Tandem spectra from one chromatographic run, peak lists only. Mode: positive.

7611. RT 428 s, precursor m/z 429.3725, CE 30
165.091 100
429.373 19
163.112 18
205.122 15
191.106 12
71.086 11
57.070 11
177.091 10
219.138 8
85.101 7
149.096 6
233.154 6
175.112 5
95.085 4
201.128 3
164.083 3
401.340 3
109.101 3
69.070 3
303.232 3
247.169 3
83.085 3
289.217 3
81.070 3
189.127 2
215.143 2
187.112 2
97.101 2

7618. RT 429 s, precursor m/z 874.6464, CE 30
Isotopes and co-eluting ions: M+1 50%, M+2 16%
311.294 100
133.086 11
312.298 4

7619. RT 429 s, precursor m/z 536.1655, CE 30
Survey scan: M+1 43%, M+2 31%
299.062 100
281.051 84
149.045 52
415.037 35
73.047 26
322.078 24
344.976 22
326.966 16
359.029 14
147.066 14
223.064 13
188.092 12
221.084 12
341.018 12
167.056 11
114.073 10
190.072 9
239.095 8
367.992 8
225.043 5
300.062 5
282.053 4
382.044 4
91.057 3
355.070 3
95.086 3
416.039 2
323.081 2

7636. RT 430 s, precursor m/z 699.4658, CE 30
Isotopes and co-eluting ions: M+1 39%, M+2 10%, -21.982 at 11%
699.465 100
699.786 1
699.146 1
699.211 1
699.712 1

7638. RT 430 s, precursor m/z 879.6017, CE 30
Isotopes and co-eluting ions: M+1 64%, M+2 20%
879.600 100
307.264 1

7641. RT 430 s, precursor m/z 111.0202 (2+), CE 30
90.507 100
111.020 60
99.512 53
78.999 41
88.004 22
83.997 13
115.964 12
91.505 9
138.980 7
69.994 6
91.009 6
131.533 5
133.975 5
100.510 4
98.000 3
79.997 3
100.014 3

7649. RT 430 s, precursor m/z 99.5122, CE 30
69.033 100
58.029 75
83.086 54
72.080 34
44.970 30

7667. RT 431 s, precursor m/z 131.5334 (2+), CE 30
111.020 100
90.507 91
99.512 62
86.096 17
78.999 14
112.018 13
88.004 13
91.505 13
131.533 12
111.522 9
100.510 9
91.009 5
100.014 4
138.980 4
115.964 4
69.994 3
133.975 3
83.997 2
89.002 2
79.997 2

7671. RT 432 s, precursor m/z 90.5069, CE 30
44.050 100
72.081 18
55.054 7

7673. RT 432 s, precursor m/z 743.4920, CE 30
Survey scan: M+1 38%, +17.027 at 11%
743.491 100
184.073 3
308.294 1
306.278 1

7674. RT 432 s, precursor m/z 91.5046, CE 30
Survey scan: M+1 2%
47.272 100
45.053 98

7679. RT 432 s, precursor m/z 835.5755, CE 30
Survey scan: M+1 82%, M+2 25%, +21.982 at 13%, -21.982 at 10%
835.575 100
184.073 1
307.263 1
89.060 1

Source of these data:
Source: Lacticaseibacillus casei
Mass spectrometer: Thermo Orbitrap Exploris 120
Time: 2 hours
Dose: 1.5 mM
Material: bacterial cells
Medium: MRS
Genotype: wild type
Treatment: hydrogen peroxide oxidative stress
Method: positive ion mode, reversed phase
Data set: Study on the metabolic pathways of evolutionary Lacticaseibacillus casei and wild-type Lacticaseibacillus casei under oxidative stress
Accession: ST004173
